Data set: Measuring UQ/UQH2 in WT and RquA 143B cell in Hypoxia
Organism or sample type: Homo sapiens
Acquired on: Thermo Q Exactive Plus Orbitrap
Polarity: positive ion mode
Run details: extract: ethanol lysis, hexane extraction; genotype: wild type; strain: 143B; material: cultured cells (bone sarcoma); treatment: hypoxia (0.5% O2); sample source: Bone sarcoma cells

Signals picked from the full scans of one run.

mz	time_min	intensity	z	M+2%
710.447	4.25	4.4e4	1	-
707.023	4.25	4.1e4	-	-
788.883	4.25	5.5e4	-	-
662.510	4.26	7.1e4	2	-
722.606	4.26	4.4e4	-	-
604.460	4.26	4.0e4	-	-
632.485	4.26	1.3e5	-	-
727.430	4.26	8.5e4	1	-
922.671	4.26	5.1e4	1	31
997.696	4.26	4.9e4	1	-
927.636	4.26	5.3e4	1	-
677.480	4.26	3.9e4	-	-
603.965	4.27	7.7e4	1	-
744.461	4.27	3.4e4	-	-
600.457	4.27	4.1e4	-	-
642.519	4.27	3.5e4	-	-
645.473	4.27	1.2e5	1	27
627.534	4.27	6.9e4	-	-
994.743	4.27	6.6e4	-	-
633.493	4.27	5.7e4	-	-
827.537	4.27	5.0e4	-	-
620.513	4.27	4.4e4	1	-
756.536	4.27	4.0e4	-	-
681.491	4.27	4.0e4	-	-
962.634	4.28	1.4e5	1	21
629.625	4.28	1.0e5	-	-
656.509	4.28	6.9e4	-	-
708.543	4.28	5.4e4	-	-
657.510	4.28	5.1e4	-	-
825.670	4.28	3.6e4	-	-
798.632	4.28	1.1e5	1	-
803.558	4.28	6.8e4	-	-
631.515	4.29	1.3e5	-	-
691.028	4.29	1.5e5	2	-
994.720	4.29	7.6e4	1	24
670.466	4.29	1.2e5	1	15
727.522	4.29	4.9e4	-	-
653.441	4.29	4.2e4	-	-
781.609	4.29	4.1e4	-	-
603.457	4.29	1.2e5	-	-
